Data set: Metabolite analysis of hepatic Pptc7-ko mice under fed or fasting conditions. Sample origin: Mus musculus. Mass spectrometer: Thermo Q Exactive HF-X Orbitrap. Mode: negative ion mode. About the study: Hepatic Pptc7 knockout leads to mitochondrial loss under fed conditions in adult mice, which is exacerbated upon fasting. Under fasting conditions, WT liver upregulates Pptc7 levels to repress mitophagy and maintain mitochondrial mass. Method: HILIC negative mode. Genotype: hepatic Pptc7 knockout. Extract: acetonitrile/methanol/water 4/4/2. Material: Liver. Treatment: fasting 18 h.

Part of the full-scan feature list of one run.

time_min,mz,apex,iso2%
11.22,228.0508,9.4e5,-
11.22,740.1322,9.3e5,-
11.22,235.9911,9.2e5,-
11.22,210.9911,8.4e5,-
11.22,68.0131,7.9e5,-
11.22,302.9940,6.1e5,-
11.23,195.9051,4.9e6,-
11.23,448.0038,4.4e6,-
11.23,272.8829,3.4e6,-
11.23,236.9875,3.0e6,-
11.23,165.0396,2.9e6,-
11.23,135.0288,2.6e6,-
11.23,199.0006,2.4e6,-
11.23,581.9766,2.3e6,-
11.23,370.8683,2.2e6,19
11.23,209.0297,2.1e6,-
11.23,485.9885,1.6e6,-
11.23,311.9014,1.5e6,-
11.23,187.1080,1.5e6,-
11.23,196.9027,1.4e6,-
11.23,293.8907,1.3e6,-
11.23,337.0554,1.2e6,-
11.23,312.8985,1.1e6,-
11.23,294.8876,9.6e5,-
11.23,308.0808,9.6e5,-
11.23,132.9140,9.2e5,-
11.23,235.0455,8.5e5,-
11.23,309.8556,6.4e5,-
11.23,213.0164,6.2e5,-
11.23,364.0819,6.2e5,-
11.23,467.9768,6.1e5,-
11.24,235.9532,2.2e6,-
11.24,208.9340,1.6e6,-
11.24,355.5024,1.3e6,-
11.24,587.1271,1.2e6,-
11.24,452.0859,8.3e5,-
11.24,210.9310,7.0e5,-
11.24,342.9658,6.9e5,-
11.24,232.0458,6.4e5,-
11.25,205.0347,5.6e6,-
11.25,502.9943,2.0e6,-
11.25,364.5078,1.5e6,-
11.25,236.0230,1.1e6,-
11.25,336.5106,1.0e6,-
11.25,442.4852,8.6e5,-
11.25,403.4967,7.0e5,-
11.25,412.5018,6.6e5,-
11.25,473.1522,6.5e5,-
11.25,137.9856,6.4e5,-
11.26,146.0813,5.2e6,-
11.26,523.1678,4.8e6,-
11.26,407.0062,3.1e6,-
11.26,326.0209,2.6e6,-
11.26,652.0465,2.3e6,-
11.26,369.0213,1.3e6,-
11.26,508.1446,8.0e5,-
11.26,446.9646,7.5e5,-
11.27,241.0020,5.2e6,5
11.27,519.0532,2.8e6,-
11.27,610.1125,9.2e5,-
11.27,332.1115,1.7e6,-
11.27,271.9312,1.7e6,-
11.27,248.7290,9.6e5,-
11.27,260.0884,8.3e5,-
11.28,253.0091,3.2e6,-
11.28,213.9607,2.1e6,-
11.28,462.9532,1.9e6,-
11.28,480.9636,1.8e6,-
11.28,365.0012,1.8e6,-
11.28,261.0013,1.6e6,-
11.28,305.0275,1.5e6,-
11.28,420.9970,1.5e6,-
11.28,290.9397,1.4e6,-
11.28,341.0038,1.1e6,-
11.28,268.9737,1.0e6,-
11.28,540.9306,8.5e5,-
11.28,250.9724,8.2e5,-
11.28,504.9095,8.1e5,-
11.28,400.9709,7.5e5,-
11.28,538.9794,6.7e5,-
11.28,408.9217,6.5e5,-
11.28,234.0015,6.5e5,-
11.28,171.5560,6.5e5,-
11.28,170.4578,6.0e5,-
11.28,308.9501,6.0e5,-
11.29,168.9899,5.3e6,-
11.29,96.9685,4.7e6,-
11.29,246.9677,3.1e6,-
11.29,152.9949,1.9e6,-
11.29,334.9464,1.8e6,-
11.29,274.9800,1.5e6,-
11.29,495.0420,8.4e5,-
11.29,430.9344,8.3e5,-
11.29,352.9571,7.3e5,-
11.29,346.9142,6.6e5,-
11.29,522.9200,6.5e5,-
11.30,327.9602,3.7e6,-
11.30,744.0838,3.0e6,-
11.30,401.5213,1.4e6,-
11.31,404.9380,5.0e6,12
11.31,422.9487,4.7e6,9
11.31,328.9564,2.7e6,-
11.31,102.0550,2.5e6,-
11.31,378.0259,2.2e6,-
11.31,410.5264,2.1e6,-
11.31,500.9262,2.0e6,-
11.31,382.5290,1.9e6,-
11.31,111.0077,1.6e6,-
11.31,401.0246,1.5e6,-
11.31,386.9276,1.5e6,-
11.31,174.9461,1.4e6,-
11.31,458.5208,1.4e6,-
11.31,386.0619,1.3e6,-
11.31,766.0660,1.0e6,-
11.31,488.5039,9.9e5,-
11.31,482.9154,8.5e5,-
11.31,460.9920,7.9e5,-
11.31,449.5154,7.8e5,-
11.31,440.5100,6.1e5,-
11.31,517.1408,5.8e5,-
11.32,406.0015,2.6e6,-
11.32,192.9107,1.5e6,-
11.32,694.2210,1.2e6,-
11.32,91.0291,1.0e6,-
11.32,346.6066,6.6e5,-
11.32,324.9450,5.8e5,-
11.32,328.9377,5.8e5,-
11.33,115.0026,5.6e6,-
11.33,116.9275,5.5e6,-
11.33,272.8829,4.2e6,-
11.33,501.1311,3.5e6,-
11.33,211.0007,3.1e6,-
11.33,273.0378,3.0e6,-
11.33,464.0974,1.4e6,-
11.33,288.9785,1.3e6,-
11.33,480.9724,1.1e6,-
11.33,351.0151,1.0e6,-
11.33,335.9021,9.6e5,-
11.33,273.8827,9.3e5,-
11.33,130.9563,8.4e5,-
11.33,262.9528,8.1e5,-
11.33,337.8976,8.0e5,-
11.33,117.9276,7.2e5,-
11.34,402.9944,4.3e6,-
11.34,388.0135,2.2e6,-
11.34,462.9441,1.4e6,-
11.34,402.9768,1.2e6,-
11.34,480.9536,1.1e6,-
11.34,474.8419,9.4e5,21
11.34,256.9189,7.6e5,-
11.34,311.0147,7.6e5,-
11.34,444.0673,7.2e5,-
11.34,558.9300,6.7e5,-
11.34,414.8752,6.6e5,-
11.34,140.0108,6.6e5,-
11.34,217.0823,6.2e5,-
11.34,350.8602,5.9e5,-
11.35,465.9906,2.2e6,-
11.35,396.8647,9.5e5,-
11.35,140.9852,7.5e5,-
11.35,543.9682,6.7e5,-
11.35,296.0514,6.3e5,-
11.36,210.9310,4.3e6,-
11.36,209.9336,1.1e6,-
11.37,304.0606,1.7e6,-
11.39,326.0737,1.0e6,-
11.39,123.9010,8.3e5,-
11.39,653.1553,6.5e5,-
11.40,313.0440,1.7e6,-
11.40,114.9352,9.2e5,-
11.40,395.0873,6.1e5,-
11.41,79.9563,4.0e6,-
11.41,662.1571,2.1e6,10
11.41,330.5746,1.6e6,-
11.42,189.0760,6.1e5,-
11.42,334.8963,5.8e5,-
11.43,220.0643,5.7e6,4
11.43,91.0291,1.2e6,-
11.43,332.1712,7.8e5,-
11.43,254.0151,6.5e5,-
11.44,505.9879,3.1e6,-
11.44,236.9526,2.3e6,-
11.44,103.0390,1.8e6,-
11.44,154.8756,1.2e6,-
11.44,101.0597,8.7e5,-
11.44,252.4905,7.6e5,-
11.44,462.1102,7.6e5,-
11.44,527.9697,6.3e5,-
11.45,247.0568,1.5e6,-
11.45,155.1242,7.5e5,-
11.45,229.0460,6.1e5,-
11.47,79.9563,5.8e6,-
11.47,111.9461,2.6e6,-
11.47,243.0271,6.3e5,-
11.48,467.0346,1.7e6,-
11.49,286.9117,3.6e6,-
11.49,237.9499,1.5e6,-
11.49,95.9791,8.1e5,-
11.49,76.9689,7.9e5,-
11.50,233.9237,5.0e6,-
11.50,292.9456,4.8e6,-
11.50,234.9210,3.7e6,-
11.50,314.9298,3.0e6,-
11.50,259.0221,2.9e6,-
11.50,311.9013,2.8e6,-
11.50,293.8907,2.4e6,-
11.50,315.9267,2.0e6,-
11.50,508.8123,1.7e6,32
11.50,469.8851,1.6e6,19
11.50,201.0248,1.5e6,-
11.50,157.0049,1.3e6,-
11.50,412.8244,1.2e6,21
11.50,373.8972,8.9e5,-
11.50,263.4762,7.8e5,-
11.50,293.9449,7.3e5,-
11.50,652.2110,6.2e5,-
11.51,174.9537,5.1e6,-
11.51,156.9975,3.6e6,-
11.51,430.8351,3.5e6,21
11.51,312.8985,1.9e6,-
11.51,294.8878,1.7e6,-
11.51,288.9086,1.5e6,-
11.51,155.9460,1.1e6,-
11.51,550.7686,9.2e5,40
11.51,254.9607,9.1e5,-
11.51,252.9873,9.0e5,-
11.51,295.9199,8.9e5,-
11.51,364.8888,8.0e5,52
11.51,448.8456,7.8e5,23
11.51,325.6015,7.5e5,-
11.51,352.8572,6.9e5,-
11.51,156.9432,6.9e5,-
11.53,307.1145,6.4e5,-
11.55,261.0726,3.0e6,-
11.55,318.5114,1.4e6,-
11.55,275.0883,1.2e6,-
11.55,274.8799,7.0e5,-
11.56,88.9869,5.1e6,-
11.56,195.0503,5.0e6,-
11.56,290.0992,4.3e6,-
11.56,518.0049,4.2e6,-
11.56,367.0099,3.9e6,-
11.56,400.0213,3.9e6,-
11.56,195.9051,3.2e6,-
11.56,248.9833,2.5e6,-
11.56,147.0290,1.6e6,-
11.56,378.0259,1.4e6,-
11.56,205.0347,1.3e6,-
11.56,326.9607,1.3e6,-
11.56,585.0639,1.3e6,-
11.56,196.9024,1.1e6,-
11.56,192.9107,1.0e6,-
11.56,557.0654,1.0e6,-
11.56,444.9872,9.3e5,-
11.56,198.9576,8.6e5,-
11.56,477.9989,8.6e5,-
11.56,212.9620,8.3e5,-
11.56,595.9825,7.7e5,-
11.56,336.9994,6.3e5,-
11.56,365.9823,5.9e5,-
11.56,401.0062,5.9e5,-
11.56,310.9560,5.9e5,-
11.57,298.0330,5.4e6,-
11.57,154.9743,5.3e6,-
11.57,384.0324,4.2e6,-
11.57,547.0556,3.3e6,-
11.57,232.9519,3.2e6,-
11.57,565.0677,2.4e6,-
11.57,422.0170,2.3e6,-
11.57,288.0056,2.3e6,-
11.57,111.0077,2.0e6,-
11.57,322.9294,1.9e6,-
11.57,226.9414,1.9e6,-
11.57,556.0622,1.8e6,-
11.57,209.0296,1.6e6,-
11.57,574.0724,1.4e6,-
11.57,184.9848,1.4e6,-
11.57,357.9999,1.2e6,-
11.57,461.9753,1.1e6,-
11.57,148.9636,9.9e5,-
11.57,539.9533,7.8e5,-
11.57,356.3866,7.6e5,-
11.57,613.0615,6.7e5,-
11.57,232.0100,6.6e5,-
11.57,382.3791,6.5e5,-
11.57,402.9943,6.5e5,-
11.58,519.9934,2.1e6,-
11.58,103.0390,2.0e6,-
11.58,579.9611,1.8e6,-
11.58,725.1091,9.4e5,-
11.58,174.9051,6.1e5,-
11.59,420.0211,9.3e5,-
11.59,361.6046,7.9e5,-
11.60,460.0277,3.0e6,-
11.60,482.0093,1.7e6,-
11.60,428.1310,9.6e5,-
11.61,273.0015,4.3e6,-
11.62,334.8797,2.3e6,-
11.62,292.9231,2.3e6,-
11.62,314.9041,1.7e6,-
11.62,257.1139,1.2e6,-
11.62,198.9172,1.0e6,-
11.62,197.8943,9.1e5,-
11.62,158.9245,8.8e5,-
11.62,370.9784,5.8e5,-
11.62,236.9022,5.6e6,-
11.62,392.8563,4.7e6,-
11.62,296.8690,4.1e6,-
11.62,394.8450,2.1e6,-
11.62,452.8234,2.0e6,-
11.62,336.0158,1.6e6,-
11.62,332.8889,1.5e6,-
11.62,316.8756,1.5e6,-
11.62,255.9124,1.3e6,-
11.62,410.8667,1.3e6,-
11.62,470.8334,1.2e6,-
11.62,514.7790,1.1e6,-
11.62,494.7802,9.7e5,-
11.62,454.8117,9.5e5,-
11.62,361.7571,9.4e5,-
11.62,256.9097,8.4e5,-
11.62,373.1015,8.4e5,-
11.62,679.1933,7.9e5,-
11.62,276.8948,7.6e5,-
11.62,80.9622,7.3e5,-
11.62,530.8011,6.7e5,-
11.62,336.8867,6.0e5,-
11.62,436.8022,5.8e5,-
11.63,435.8127,1.3e6,-
11.63,359.7563,7.1e5,-
11.64,96.9067,2.1e6,-
11.64,512.7902,2.0e6,-
11.64,91.0290,9.7e5,-
11.65,97.0295,1.3e6,-
11.65,303.1307,9.7e5,-
11.66,152.0014,1.7e6,-
11.66,272.9236,1.2e6,-
11.66,275.8718,1.0e6,-
11.66,299.1010,7.8e5,-
11.66,393.8556,7.6e5,-
11.66,452.0488,7.0e5,-
11.66,436.8112,6.8e5,-
11.66,152.9949,6.2e5,-
11.67,315.8788,2.6e6,-
11.67,166.0171,2.5e6,-
11.67,142.0500,2.4e6,-
11.67,352.8490,2.4e6,-
11.67,510.0265,2.1e6,-
11.67,165.0396,1.9e6,-
11.67,319.0908,1.9e6,-
11.67,398.1193,7.9e5,-
11.67,345.0573,7.0e5,-
11.67,579.0265,6.9e5,-
11.68,274.8720,5.2e6,-
11.68,781.2535,1.6e6,-
11.68,135.0289,1.4e6,-
11.68,248.9833,1.2e6,-
11.68,91.0290,1.1e6,-
11.68,129.0183,9.0e5,-
11.68,261.1087,7.1e5,-
11.68,116.0706,6.4e5,-
11.69,236.9100,4.2e6,-
11.69,156.9354,2.4e6,-
11.69,372.0134,1.3e6,-
11.69,390.1231,1.2e6,-
11.69,295.8793,1.2e6,-
11.69,652.1035,7.4e5,-
11.69,356.8975,6.4e5,-
11.69,354.8719,6.2e5,-
11.70,313.8902,5.8e6,-
11.70,270.9345,2.9e6,-
11.70,117.0183,2.7e6,-
11.70,504.8665,2.0e6,-
11.70,432.8237,1.4e6,-
11.70,338.8864,1.2e6,-
11.70,486.6710,9.9e5,-
11.70,336.9995,9.7e5,-
11.70,252.6636,8.9e5,-
11.70,416.8640,6.9e5,-
11.70,485.9883,6.8e5,-
11.70,296.8771,6.5e5,-
11.70,469.8445,6.1e5,-
11.70,236.9874,5.9e5,-
11.70,448.0036,5.8e5,-
11.70,140.9075,5.8e5,-
11.70,234.6799,5.8e5,-
11.71,426.8890,4.9e6,17
11.71,331.9007,4.5e6,-
11.71,486.8559,3.1e6,17
11.71,314.8879,2.3e6,-
11.71,332.8983,2.2e6,-
11.71,203.0666,1.5e6,-
11.71,410.8769,1.1e6,-
11.71,188.0557,6.8e5,-
11.72,192.9106,1.0e6,-
11.72,582.8438,7.2e5,-
11.73,259.0221,4.1e6,-
11.73,195.9051,3.1e6,-
11.73,116.9275,2.2e6,-
11.73,409.8781,1.8e6,-
